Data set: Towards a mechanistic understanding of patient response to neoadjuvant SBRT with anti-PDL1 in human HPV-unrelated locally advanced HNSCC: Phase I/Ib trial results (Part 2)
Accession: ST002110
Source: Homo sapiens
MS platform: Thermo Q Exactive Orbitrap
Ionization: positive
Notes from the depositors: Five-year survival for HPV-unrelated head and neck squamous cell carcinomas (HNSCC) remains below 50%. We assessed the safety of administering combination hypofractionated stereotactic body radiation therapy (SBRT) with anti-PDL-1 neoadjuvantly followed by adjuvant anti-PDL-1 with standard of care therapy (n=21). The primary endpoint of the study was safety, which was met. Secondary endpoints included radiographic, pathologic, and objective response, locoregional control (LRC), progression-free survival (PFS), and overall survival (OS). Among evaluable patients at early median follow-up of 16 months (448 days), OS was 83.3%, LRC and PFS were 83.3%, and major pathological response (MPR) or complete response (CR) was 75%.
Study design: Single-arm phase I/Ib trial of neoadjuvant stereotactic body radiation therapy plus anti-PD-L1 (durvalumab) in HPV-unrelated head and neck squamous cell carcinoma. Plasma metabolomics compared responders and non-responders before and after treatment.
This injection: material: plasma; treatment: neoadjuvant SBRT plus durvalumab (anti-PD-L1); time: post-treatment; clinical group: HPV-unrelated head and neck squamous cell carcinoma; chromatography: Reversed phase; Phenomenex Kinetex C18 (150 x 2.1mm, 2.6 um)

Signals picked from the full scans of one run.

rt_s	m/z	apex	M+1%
146	258.279	6.9e3	-
146	856.581	5.7e3	-
146	173.078	5.4e3	-
146	359.240	4.9e3	-
146	750.542	4.9e3	-
146	844.489	4.5e3	-
146	528.307	3.6e3	-
147	90.072	4.8e3	-
148	851.439	3.4e4	-
148	846.484	1.8e4	-
148	148.987	8.8e3	-
148	768.551	5.9e3	-
148	689.558	4.7e3	-
148	144.922	4.3e3	-
148	157.988	3.8e3	-
148	299.258	3.7e3	-
148	788.670	3.4e3	-
148	76.039	3.4e3	-
149	281.258	6.4e3	-
149	542.323	1.4e4	31
149	500.274	5.0e3	-
150	478.292	1.7e4	28
150	312.325	5.0e3	-
150	321.315	4.3e3	-
150	145.070	2.7e3	-
150	368.425	1.8e3	-
150	796.075	5.2e3	-
150	564.305	3.9e3	-
151	662.404	1.3e4	-
151	104.107	1.1e4	-
151	782.061	4.6e3	-
151	228.232	3.2e3	-
151	226.951	2.8e3	-
151	784.077	2.7e3	-
151	136.062	2.5e3	-
151	305.302	2.3e3	-
151	747.573	2.0e3	-
151	106.001	1.9e3	-
151	218.978	1.8e3	-
151	81.045	5.8e4	-
151	140.082	4.4e4	-
151	113.071	4.4e4	-
151	546.352	9.2e3	-
151	110.071	5.7e3	-
151	120.055	5.1e3	-
151	91.006	3.9e3	-
151	84.044	3.6e3	-
151	182.985	3.1e3	-
151	112.519	2.8e3	-
152	819.571	3.1e3	-
152	112.020	2.7e3	-
152	614.776	2.3e3	-
152	523.359	2.4e3	-
152	252.174	2.3e3	-
152	106.950	1.9e3	-
153	90.507	5.9e3	-
153	760.640	5.2e3	-
153	133.960	3.0e3	-
153	547.356	2.6e3	-
153	112.896	1.8e3	-
154	732.608	9.0e3	-
154	735.572	5.6e3	-
154	807.633	5.0e3	-
154	113.017	4.8e3	-
154	79.990	4.6e3	-
154	815.692	4.4e3	-
154	790.621	4.0e3	-
154	140.991	3.9e3	-
154	139.915	3.6e3	-
154	822.539	3.4e3	-
154	770.061	3.4e3	-
154	468.308	2.9e3	-
154	857.585	2.9e3	-
154	142.123	2.8e3	-
154	144.941	2.8e3	-
154	797.082	2.7e3	-
154	125.000	2.4e3	-
154	268.263	2.1e3	-
154	772.617	2.1e3	-
154	756.076	1.7e3	-
154	796.524	6.5e3	63
154	794.060	6.0e3	-
154	548.300	4.7e3	-
154	158.986	3.4e3	-
154	803.539	2.5e3	-
154	248.170	2.0e3	-
154	600.466	1.8e3	-
154	91.504	1.6e3	-
155	568.340	3.0e3	-
155	834.654	2.3e3	-
156	81.045	5.9e4	-
156	512.415	4.1e3	-
156	132.035	2.9e3	-
156	765.557	2.8e3	-
156	112.021	2.6e3	-
156	112.087	1.9e3	-
156	468.389	4.9e3	-
156	140.996	2.7e3	-
157	879.471	2.0e4	60
157	141.983	1.7e4	-
157	380.337	6.3e3	-
157	783.068	5.0e3	-
157	336.326	4.2e3	-
157	429.318	4.1e3	-
157	424.363	4.0e3	-
157	838.628	3.8e3	-
157	540.305	3.6e3	-
157	798.538	3.1e3	-
157	864.521	2.8e3	-
157	698.528	2.3e3	-
157	767.541	2.3e3	-
157	798.597	1.8e3	-
157	720.588	1.8e3	-
157	254.247	1.8e3	-
157	87.092	1.7e3	-
157	258.980	1.4e3	-
157	744.587	5.6e3	60
157	522.354	5.2e3	-
157	820.582	4.0e3	-
157	135.066	3.9e3	-
157	385.293	3.8e3	-
157	875.518	3.3e3	-
157	132.102	2.9e3	-
157	145.024	2.3e3	-
157	138.102	2.2e3	-
157	408.249	1.9e3	-
157	111.055	1.8e3	-
157	162.907	1.8e3	-
158	760.584	1.8e5	-
158	759.572	1.7e5	-
158	808.583	6.7e4	-
158	140.082	5.8e4	9
158	781.555	5.5e4	-
158	113.071	5.1e4	5
158	131.533	4.9e4	-
158	788.613	3.2e4	37
158	812.613	2.9e4	43
158	811.666	2.0e4	62
158	179.093	2.0e4	-
158	99.055	1.8e4	-
158	785.650	1.7e4	-
158	814.687	1.4e4	-
158	518.323	1.4e4	24
158	122.071	1.4e4	-
158	84.057	1.4e4	-
158	794.605	1.1e4	-
158	136.087	1.1e4	-
158	161.082	1.1e4	-
158	754.536	8.1e3	-
158	787.663	7.3e3	-
158	90.507	7.0e3	-
158	100.039	6.7e3	-
158	341.266	5.3e3	-
158	152.082	5.3e3	-
158	149.082	4.8e3	-
158	790.572	4.8e3	-
158	137.082	4.7e3	-
158	108.056	4.6e3	-
158	172.975	4.6e3	-
158	744.553	4.5e3	-
158	343.285	4.3e3	-
158	68.050	4.2e3	-
158	774.598	4.1e3	-
158	121.063	3.8e3	-
158	336.310	3.7e3	-
158	148.087	3.6e3	-
158	556.441	3.5e3	-
158	504.308	3.2e3	-
158	175.098	3.2e3	-
158	159.076	3.0e3	-
158	91.505	2.9e3	-
158	107.060	2.7e3	-
158	139.074	2.0e3	-
158	153.089	1.9e3	-
158	200.070	1.8e3	-
158	754.593	1.8e3	-
158	690.562	1.7e3	-
158	730.537	1.7e3	-
158	86.060	1.7e3	-
158	79.042	1.5e3	-
158	93.057	1.4e3	-
158	184.985	2.4e4	-
158	768.589	1.4e4	-
158	772.584	1.0e4	-
158	838.509	8.4e3	51
158	283.263	4.7e3	-
158	742.062	3.8e3	-
158	182.022	2.8e3	-
158	112.519	2.7e3	-
158	179.933	2.7e3	-
158	890.538	2.6e3	-
158	256.299	2.2e3	-
158	148.935	2.1e3	-
158	809.083	2.1e3	-
158	174.128	2.0e3	-
159	85.040	1.4e4	-
159	71.060	1.1e4	-
159	98.071	9.9e3	-
159	138.066	8.0e3	-
159	124.050	6.8e3	-
